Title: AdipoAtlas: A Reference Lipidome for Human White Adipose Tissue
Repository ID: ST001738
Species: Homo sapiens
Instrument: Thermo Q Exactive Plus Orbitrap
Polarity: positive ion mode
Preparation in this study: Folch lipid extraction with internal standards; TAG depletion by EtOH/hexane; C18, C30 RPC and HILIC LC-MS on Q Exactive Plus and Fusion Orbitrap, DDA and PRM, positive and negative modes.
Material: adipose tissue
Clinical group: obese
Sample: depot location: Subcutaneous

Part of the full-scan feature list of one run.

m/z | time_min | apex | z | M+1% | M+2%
216.085 | 0.49 | 1.9e7 | 1 | 10 | -
102.092 | 0.50 | 5.3e7 | - | - | -
172.133 | 0.50 | 4.6e7 | - | - | -
156.138 | 0.50 | 4.4e7 | - | - | -
114.092 | 0.50 | 2.9e7 | 1 | 7 | -
198.185 | 0.50 | 2.3e7 | 1 | 13 | -
171.149 | 0.50 | 1.7e7 | - | - | -
116.107 | 0.50 | 1.6e7 | - | - | -
142.123 | 0.50 | 1.5e7 | - | - | -
137.107 | 0.50 | 1.3e7 | - | - | -
128.107 | 0.50 | 1.3e7 | - | - | -
197.165 | 0.50 | 1.2e7 | - | - | -
169.134 | 0.50 | 1.1e7 | - | - | -
130.123 | 0.50 | 1.1e7 | - | - | -
184.170 | 0.50 | 1.1e7 | - | - | -
158.154 | 0.50 | 1.1e7 | - | - | -
227.175 | 0.50 | 9.3e6 | - | - | -
158.118 | 0.50 | 8.5e6 | - | - | -
211.180 | 0.50 | 7.4e6 | - | - | -
228.196 | 0.50 | 7.4e6 | - | - | -
185.128 | 0.50 | 7.1e6 | - | - | -
196.170 | 0.50 | 6.6e6 | - | - | -
100.076 | 0.50 | 6.6e6 | - | - | -
212.164 | 0.50 | 6.5e6 | - | - | -
198.149 | 0.50 | 6.2e6 | - | - | -
118.086 | 0.50 | 6.1e6 | - | - | -
172.169 | 0.50 | 5.9e6 | - | - | -
113.108 | 0.50 | 5.8e6 | - | - | -
140.107 | 0.50 | 5.3e6 | - | - | -
170.118 | 0.50 | 5.1e6 | - | - | -
184.133 | 0.50 | 5.1e6 | - | - | -
199.180 | 0.50 | 4.9e6 | - | - | -
141.127 | 0.50 | 4.6e6 | - | - | -
180.149 | 0.50 | 4.3e6 | - | - | -
152.107 | 0.50 | 4.3e6 | - | - | -
166.123 | 0.50 | 4.0e6 | - | - | -
113.071 | 0.50 | 3.8e6 | - | - | -
284.222 | 0.50 | 3.8e6 | - | - | -
127.112 | 0.50 | 3.6e6 | - | - | -
194.154 | 0.50 | 3.6e6 | - | - | -
210.149 | 0.50 | 3.6e6 | - | - | -
235.913 | 0.50 | 3.4e6 | - | - | -
139.112 | 0.50 | 3.4e6 | - | - | -
153.127 | 0.50 | 3.3e6 | - | - | -
113.096 | 0.50 | 2.8e6 | - | - | -
192.138 | 0.50 | 2.8e6 | - | - | -
155.143 | 0.50 | 2.7e6 | - | - | -
171.138 | 0.50 | 2.6e6 | - | - | -
258.206 | 0.50 | 2.6e6 | - | - | -
167.143 | 0.50 | 2.5e6 | - | - | -
176.118 | 0.50 | 2.5e6 | - | - | -
125.096 | 0.50 | 2.3e6 | - | - | -
144.138 | 0.50 | 4.2e7 | - | - | -
112.076 | 0.50 | 2.0e7 | - | - | -
174.149 | 0.50 | 7.8e6 | - | - | -
129.102 | 0.50 | 6.5e6 | - | - | -
138.128 | 0.50 | 5.1e6 | - | - | -
212.176 | 0.50 | 4.4e6 | - | - | -
233.915 | 0.50 | 3.4e6 | - | - | -
200.201 | 0.50 | 3.2e6 | - | - | -
131.118 | 0.50 | 2.1e6 | - | - | -
103.956 | 0.52 | 9.4e6 | - | - | -
214.095 | 0.53 | 2.1e6 | - | - | -
146.980 | 0.54 | 1.6e7 | 1 | 5 | -
105.954 | 0.56 | 4.4e6 | - | - | -
121.966 | 0.56 | 2.5e6 | - | - | -
118.065 | 0.57 | 2.1e6 | - | - | -
103.956 | 0.59 | 8.6e6 | - | - | -
103.956 | 0.62 | 8.7e6 | - | - | -
100.076 | 0.63 | 4.9e6 | - | - | -
118.087 | 0.63 | 2.9e6 | - | - | -
103.132 | 0.65 | 1.3e7 | 1 | 4 | -
103.956 | 0.66 | 8.8e6 | - | - | -
105.954 | 0.66 | 4.1e6 | - | - | -
118.087 | 0.67 | 2.8e6 | - | - | -
144.982 | 0.68 | 3.7e7 | 1 | 5 | -
100.076 | 0.69 | 4.4e6 | - | - | -
118.065 | 0.69 | 2.3e6 | - | - | -
146.980 | 0.70 | 1.7e7 | - | - | -
118.065 | 0.70 | 2.5e6 | - | - | -
164.013 | 0.70 | 2.1e6 | - | - | -
103.132 | 0.72 | 1.2e7 | - | - | -
214.084 | 0.72 | 2.3e6 | - | - | -
144.982 | 0.76 | 3.8e7 | - | - | -
103.956 | 0.78 | 8.0e6 | - | - | -
103.131 | 0.79 | 1.3e7 | - | - | -
105.954 | 0.82 | 4.4e6 | - | - | -
118.087 | 0.82 | 3.1e6 | - | - | -
103.956 | 0.83 | 8.4e6 | - | - | -
146.980 | 0.84 | 1.7e7 | - | - | -
141.000 | 0.84 | 6.5e6 | - | - | -
103.132 | 0.86 | 1.4e7 | - | - | -
118.065 | 0.86 | 2.0e6 | - | - | -
158.027 | 0.89 | 2.1e7 | - | - | -
121.966 | 0.92 | 2.2e6 | - | - | -
103.956 | 0.93 | 8.0e6 | - | - | -
105.954 | 0.93 | 3.9e6 | - | - | -
100.076 | 0.94 | 4.1e6 | - | - | -
144.982 | 0.95 | 2.8e7 | - | - | -
146.980 | 0.96 | 1.6e7 | - | - | -
118.065 | 0.98 | 2.4e6 | - | - | -
202.180 | 0.99 | 3.2e6 | 1 | 13 | -
118.123 | 0.99 | 2.6e6 | 1 | 8 | -
214.084 | 0.99 | 2.1e6 | - | - | -
103.956 | 1.00 | 4.8e6 | - | - | -
130.159 | 1.00 | 2.6e6 | 1 | 8 | -
195.123 | 1.01 | 9.4e6 | 1 | 8 | 1
173.079 | 1.01 | 5.6e6 | 1 | 7 | -
151.097 | 1.02 | 1.0e7 | - | - | -
171.063 | 1.02 | 2.2e6 | 1 | 9 | -
118.087 | 1.03 | 2.9e6 | - | - | -
103.132 | 1.06 | 1.4e7 | - | - | -
103.956 | 1.06 | 5.8e6 | - | - | -
100.076 | 1.07 | 4.2e6 | - | - | -
118.065 | 1.08 | 2.2e6 | - | - | -
144.982 | 1.11 | 2.6e7 | - | - | -
114.092 | 1.12 | 5.4e6 | 1 | 8 | -
118.087 | 1.14 | 2.8e6 | - | - | -
224.186 | 1.14 | 1.7e7 | 1 | 12 | 3
100.076 | 1.14 | 4.2e6 | - | - | -
205.080 | 1.14 | 3.3e6 | - | - | -
133.086 | 1.14 | 2.9e6 | 1 | 7 | 50
207.159 | 1.15 | 7.5e7 | 1 | 0 | 1
208.163 | 1.15 | 8.4e6 | 1 | 5 | -
141.000 | 1.15 | 7.0e6 | - | - | -
103.956 | 1.15 | 6.3e6 | - | - | -
437.194 | 1.15 | 5.8e6 | 1 | 27 | 4
119.086 | 1.15 | 4.6e6 | 1 | 12 | -
171.138 | 1.15 | 2.2e6 | 1 | 12 | -
415.212 | 1.16 | 4.4e7 | 1 | 27 | 3
432.238 | 1.16 | 2.9e7 | 1 | 27 | 4
228.196 | 1.16 | 4.8e6 | - | - | -
453.167 | 1.16 | 3.2e6 | 1 | 28 | 9
460.269 | 1.16 | 2.6e6 | 1 | 29 | 5
144.982 | 1.23 | 2.1e7 | - | - | -
300.290 | 1.23 | 2.1e6 | 1 | 21 | -
103.956 | 1.24 | 5.0e6 | - | - | -
100.076 | 1.24 | 4.2e6 | - | - | -
118.065 | 1.24 | 2.2e6 | - | - | -
158.027 | 1.25 | 2.0e7 | 1 | 7 | 5
141.000 | 1.25 | 6.6e6 | - | - | -
103.956 | 1.27 | 4.5e6 | - | - | -
384.347 | 1.28 | 3.3e6 | - | - | -
118.065 | 1.30 | 2.4e6 | - | - | -
158.027 | 1.31 | 1.9e7 | 1 | 6 | 1
338.342 | 1.31 | 5.1e6 | - | - | -
118.087 | 1.33 | 2.5e6 | - | - | -
100.076 | 1.34 | 4.0e6 | - | - | -
103.956 | 1.35 | 4.3e6 | - | - | -
118.087 | 1.36 | 3.1e6 | - | - | -
158.027 | 1.37 | 2.1e7 | 1 | 7 | 5
215.089 | 1.38 | 2.1e6 | - | - | -
103.956 | 1.40 | 4.3e6 | - | - | -
100.076 | 1.40 | 3.8e6 | - | - | -
118.065 | 1.40 | 2.3e6 | - | - | -
103.132 | 1.43 | 1.4e7 | - | - | -
141.000 | 1.43 | 7.4e6 | - | - | -
103.956 | 1.45 | 5.5e6 | - | - | -
105.954 | 1.46 | 2.3e6 | - | - | -
144.982 | 1.49 | 2.5e7 | - | - | -
103.132 | 1.49 | 1.4e7 | - | - | -
105.954 | 1.50 | 2.6e6 | 1 | 3 | -
100.076 | 1.51 | 4.1e6 | - | - | -
146.980 | 1.53 | 1.1e7 | - | - | -
118.065 | 1.53 | 2.4e6 | - | - | -
144.982 | 1.55 | 2.5e7 | - | - | -
103.956 | 1.55 | 6.1e6 | - | - | -
267.172 | 1.59 | 1.8e7 | 1 | 12 | 1
146.980 | 1.59 | 1.3e7 | - | - | -
103.956 | 1.59 | 6.5e6 | - | - | -
100.076 | 1.59 | 4.1e6 | 1 | 12 | -
118.087 | 1.59 | 3.0e6 | - | - | -
118.065 | 1.59 | 2.5e6 | - | - | -
211.109 | 1.60 | 4.6e6 | 1 | 8 | -
144.982 | 1.62 | 2.6e7 | - | - | -
105.954 | 1.65 | 3.1e6 | - | - | -
146.980 | 1.65 | 1.2e7 | - | - | -
149.023 | 1.65 | 6.6e6 | 1 | 9 | -
279.159 | 1.66 | 6.7e6 | - | - | -
301.141 | 1.66 | 2.9e6 | 1 | 19 | -
158.027 | 1.68 | 2.0e7 | - | - | -
146.980 | 1.69 | 1.3e7 | - | - | -
103.956 | 1.69 | 6.7e6 | - | - | -
105.954 | 1.69 | 3.2e6 | - | - | -
144.982 | 1.71 | 2.9e7 | - | - | -
103.956 | 1.74 | 6.7e6 | - | - | -
118.087 | 1.77 | 2.9e6 | - | - | -
144.982 | 1.78 | 2.8e7 | - | - | -
103.132 | 1.78 | 1.3e7 | - | - | -
105.954 | 1.78 | 3.1e6 | - | - | -
141.000 | 1.79 | 6.8e6 | - | - | -
215.089 | 1.79 | 2.2e6 | - | - | -
103.132 | 1.84 | 1.3e7 | - | - | -
118.087 | 1.84 | 2.9e6 | - | - | -
118.065 | 1.84 | 2.2e6 | - | - | -
100.076 | 1.84 | 4.2e6 | - | - | -
141.000 | 1.85 | 6.8e6 | - | - | -
105.954 | 1.85 | 2.9e6 | - | - | -
118.087 | 1.89 | 3.1e6 | - | - | -
103.956 | 1.90 | 6.3e6 | - | - | -
103.956 | 1.95 | 5.9e6 | - | - | -
146.980 | 1.97 | 1.3e7 | - | - | -
105.954 | 1.97 | 2.9e6 | - | - | -
158.027 | 1.97 | 2.1e7 | - | - | -
118.087 | 1.97 | 2.8e6 | - | - | -
144.982 | 1.98 | 2.7e7 | - | - | -
100.076 | 2.03 | 3.9e6 | - | - | -
118.065 | 2.04 | 2.2e6 | - | - | -
103.956 | 2.05 | 6.2e6 | - | - | -
100.076 | 2.09 | 4.2e6 | - | - | -
144.982 | 2.10 | 2.5e7 | - | - | -
158.027 | 2.10 | 2.2e7 | 1 | 6 | -
118.065 | 2.11 | 2.2e6 | - | - | -
103.132 | 2.13 | 1.3e7 | - | - | -
146.980 | 2.15 | 1.2e7 | - | - | -
103.956 | 2.15 | 5.4e6 | - | - | -
118.087 | 2.15 | 2.8e6 | - | - | -
103.132 | 2.16 | 1.3e7 | - | - | -
144.982 | 2.17 | 2.5e7 | - | - | -
158.027 | 2.19 | 2.2e7 | - | - | -
146.980 | 2.21 | 1.1e7 | - | - | -
100.076 | 2.21 | 4.1e6 | - | - | -
118.065 | 2.22 | 2.3e6 | - | - | -
103.132 | 2.23 | 1.3e7 | - | - | -
144.982 | 2.24 | 2.4e7 | - | - | -
105.954 | 2.25 | 2.5e6 | - | - | -
118.087 | 2.26 | 2.7e6 | - | - | -
158.027 | 2.27 | 2.1e7 | - | - | -
103.956 | 2.27 | 5.6e6 | - | - | -
105.954 | 2.29 | 2.6e6 | - | - | -
103.132 | 2.30 | 1.3e7 | - | - | -
118.065 | 2.30 | 2.1e6 | - | - | -
103.956 | 2.33 | 5.3e6 | - | - | -
118.065 | 2.35 | 2.1e6 | - | - | -
118.087 | 2.37 | 2.7e6 | - | - | -
100.076 | 2.38 | 4.1e6 | - | - | -
158.027 | 2.39 | 2.1e7 | - | - | -
103.132 | 2.39 | 1.3e7 | - | - | -
105.954 | 2.39 | 2.4e6 | - | - | -
158.027 | 2.42 | 2.2e7 | - | - | -
118.087 | 2.43 | 2.7e6 | - | - | -
144.982 | 2.44 | 2.3e7 | - | - | -
103.132 | 2.46 | 1.3e7 | - | - | -
141.000 | 2.47 | 6.8e6 | - | - | -
105.954 | 2.47 | 2.5e6 | - | - | -
103.956 | 2.48 | 5.7e6 | - | - | -
158.027 | 2.49 | 2.0e7 | - | - | -
118.065 | 2.51 | 2.1e6 | - | - | -
144.982 | 2.52 | 2.3e7 | - | - | -
103.132 | 2.53 | 1.2e7 | - | - | -
118.087 | 2.55 | 2.9e6 | - | - | -
105.954 | 2.55 | 2.4e6 | - | - | -
141.000 | 2.57 | 6.8e6 | - | - | -
100.076 | 2.57 | 4.2e6 | - | - | -
158.027 | 2.58 | 2.3e7 | - | - | -
105.954 | 2.60 | 2.3e6 | - | - | -
144.982 | 2.61 | 2.2e7 | - | - | -
103.132 | 2.63 | 1.3e7 | - | - | -
118.087 | 2.64 | 2.7e6 | - | - | -
146.980 | 2.67 | 9.7e6 | - | - | -
100.076 | 2.67 | 4.3e6 | 1 | 11 | -
103.956 | 2.68 | 5.2e6 | - | - | -
146.980 | 2.70 | 9.9e6 | - | - | -
384.347 | 2.70 | 4.8e6 | - | - | -
406.329 | 2.71 | 5.0e6 | 1 | 26 | -
105.954 | 2.71 | 2.5e6 | - | - | -
422.303 | 2.71 | 2.2e6 | - | - | -
118.065 | 2.73 | 2.3e6 | - | - | -
103.132 | 2.74 | 1.4e7 | - | - | -
103.956 | 2.78 | 4.7e6 | - | - | -
105.954 | 2.78 | 2.1e6 | - | - | -
144.982 | 2.80 | 2.2e7 | - | - | -
146.980 | 2.80 | 9.7e6 | - | - | -
141.000 | 2.80 | 7.0e6 | - | - | -
105.954 | 2.80 | 2.3e6 | - | - | -
118.087 | 2.81 | 2.8e6 | - | - | -
100.076 | 2.83 | 4.3e6 | - | - | -
118.065 | 2.84 | 2.1e6 | - | - | -
118.065 | 2.90 | 2.3e6 | - | - | -
144.982 | 2.92 | 2.1e7 | - | - | -
353.266 | 2.94 | 5.7e6 | 1 | 20 | 2
100.076 | 2.95 | 4.4e6 | - | - | -
103.132 | 2.99 | 1.3e7 | - | - | -
146.980 | 3.00 | 9.1e6 | - | - | -
105.954 | 3.00 | 2.1e6 | - | - | -
158.027 | 3.02 | 1.7e7 | - | - | -
118.087 | 3.05 | 2.8e6 | - | - | -
100.076 | 3.06 | 4.3e6 | - | - | -
105.954 | 3.07 | 2.2e6 | - | - | -
158.027 | 3.08 | 2.0e7 | - | - | -
228.196 | 3.08 | 2.7e6 | 1 | 15 | -
141.000 | 3.10 | 6.7e6 | - | - | -
118.087 | 3.10 | 2.6e6 | - | - | -
158.027 | 3.12 | 1.9e7 | - | - | -
118.087 | 3.13 | 2.7e6 | - | - | -
146.980 | 3.14 | 8.9e6 | - | - | -
103.956 | 3.14 | 4.8e6 | - | - | -
144.982 | 3.17 | 2.0e7 | - | - | -
103.132 | 3.17 | 1.3e7 | - | - | -
118.087 | 3.18 | 2.9e6 | - | - | -
146.980 | 3.19 | 8.7e6 | - | - | -
382.368 | 3.22 | 4.8e6 | 1 | 29 | 4
105.954 | 3.22 | 2.2e6 | - | - | -
118.065 | 3.23 | 2.0e6 | - | - | -
144.982 | 3.25 | 1.8e7 | - | - | -
141.000 | 3.25 | 7.3e6 | - | - | -
214.095 | 3.25 | 2.1e6 | - | - | -
141.000 | 3.31 | 7.2e6 | - | - | -
384.347 | 3.31 | 4.1e6 | - | - | -
103.956 | 3.33 | 4.5e6 | - | - | -
100.076 | 3.33 | 4.4e6 | - | - | -
406.329 | 3.36 | 3.9e6 | - | - | -
158.027 | 3.37 | 2.2e7 | - | - | -
144.982 | 3.37 | 1.7e7 | - | - | -
100.076 | 3.39 | 4.2e6 | - | - | -
103.956 | 3.40 | 4.3e6 | - | - | -
100.076 | 3.43 | 4.1e6 | - | - | -
103.132 | 3.47 | 1.2e7 | - | - | -
103.956 | 3.49 | 4.4e6 | - | - | -
118.087 | 3.50 | 2.7e6 | - | - | -
158.027 | 3.50 | 2.2e7 | 1 | 0 | -
144.982 | 3.52 | 1.8e7 | - | - | -
146.980 | 3.52 | 8.1e6 | 1 | 6 | -
118.065 | 3.56 | 2.0e6 | - | - | -
103.956 | 3.57 | 4.3e6 | - | - | -
144.982 | 3.57 | 1.7e7 | - | - | -
100.076 | 3.57 | 4.4e6 | - | - | -
103.132 | 3.60 | 1.3e7 | - | - | -
149.023 | 3.63 | 2.0e6 | - | - | -
144.982 | 3.63 | 1.6e7 | - | - | -
158.027 | 3.64 | 2.2e7 | - | - | -
118.087 | 3.68 | 2.5e6 | - | - | -
391.284 | 3.69 | 3.4e6 | 1 | 27 | 5
149.023 | 3.70 | 2.4e6 | - | - | -
146.980 | 3.70 | 8.0e6 | - | - | -
141.000 | 3.70 | 7.2e6 | - | - | -
144.982 | 3.71 | 1.7e7 | - | - | -
158.027 | 3.74 | 2.3e7 | 1 | 7 | -
381.297 | 3.76 | 4.7e6 | 1 | 23 | 3
141.000 | 3.79 | 7.0e6 | - | - | -
146.980 | 3.80 | 7.9e6 | - | - | -
100.076 | 3.85 | 4.3e6 | - | - | -
158.027 | 3.86 | 2.1e7 | - | - | -
118.087 | 3.89 | 2.7e6 | - | - | -
103.132 | 3.92 | 1.3e7 | - | - | -
214.095 | 3.93 | 2.2e6 | - | - | -
100.076 | 3.95 | 4.6e6 | - | - | -
118.065 | 3.95 | 2.0e6 | - | - | -
158.027 | 3.97 | 2.3e7 | - | - | -
141.000 | 3.97 | 7.3e6 | - | - | -
118.087 | 3.97 | 2.6e6 | - | - | -
215.089 | 3.97 | 2.2e6 | - | - | -
103.132 | 3.99 | 1.3e7 | - | - | -
144.982 | 4.03 | 1.6e7 | - | - | -
158.027 | 4.04 | 1.9e7 | - | - | -
158.027 | 4.07 | 2.2e7 | - | - | -
118.087 | 4.07 | 2.7e6 | - | - | -
103.956 | 4.09 | 3.1e6 | - | - | -
158.027 | 4.13 | 2.2e7 | - | - | -
141.000 | 4.14 | 7.2e6 | - | - | -
118.087 | 4.14 | 2.7e6 | - | - | -
144.982 | 4.15 | 1.6e7 | - | - | -
103.956 | 4.15 | 3.4e6 | - | - | -
214.084 | 4.18 | 2.1e6 | - | - | -
118.065 | 4.19 | 2.1e6 | - | - | -
158.027 | 4.21 | 2.3e7 | - | - | -
103.132 | 4.22 | 1.3e7 | - | - | -
100.076 | 4.23 | 4.4e6 | - | - | -
103.956 | 4.24 | 3.3e6 | - | - | -
141.000 | 4.25 | 7.1e6 | - | - | -
103.956 | 4.27 | 3.9e6 | - | - | -
100.076 | 4.30 | 4.5e6 | - | - | -
100.076 | 4.33 | 4.1e6 | - | - | -
158.027 | 4.33 | 2.2e7 | - | - | -
144.982 | 4.38 | 1.5e7 | - | - | -
146.980 | 4.38 | 6.9e6 | - | - | -
103.956 | 4.38 | 3.6e6 | - | - | -
118.087 | 4.38 | 2.9e6 | - | - | -
118.087 | 4.41 | 2.6e6 | - | - | -
100.076 | 4.42 | 4.3e6 | 1 | 12 | -
144.982 | 4.44 | 1.5e7 | - | - | -
141.000 | 4.44 | 7.4e6 | - | - | -
158.027 | 4.45 | 2.3e7 | 1 | 7 | -
144.982 | 4.47 | 1.5e7 | - | - | -
338.342 | 4.49 | 5.4e7 | 1 | 23 | 3
100.076 | 4.49 | 4.3e6 | - | - | -
360.324 | 4.50 | 4.9e6 | 1 | 23 | -
376.298 | 4.50 | 2.6e6 | 1 | 21 | 4
100.076 | 4.53 | 4.1e6 | - | - | -
158.027 | 4.59 | 2.4e7 | 1 | 7 | -
141.000 | 4.65 | 7.7e6 | - | - | -
103.956 | 4.65 | 3.5e6 | - | - | -
144.982 | 4.67 | 1.5e7 | - | - | -
103.132 | 4.67 | 1.2e7 | - | - | -
146.980 | 4.68 | 6.4e6 | - | - | -
100.076 | 4.68 | 4.3e6 | - | - | -
118.065 | 4.69 | 2.1e6 | - | - | -
118.087 | 4.72 | 3.0e6 | - | - | -
103.132 | 4.75 | 1.3e7 | - | - | -
103.956 | 4.75 | 3.3e6 | - | - | -
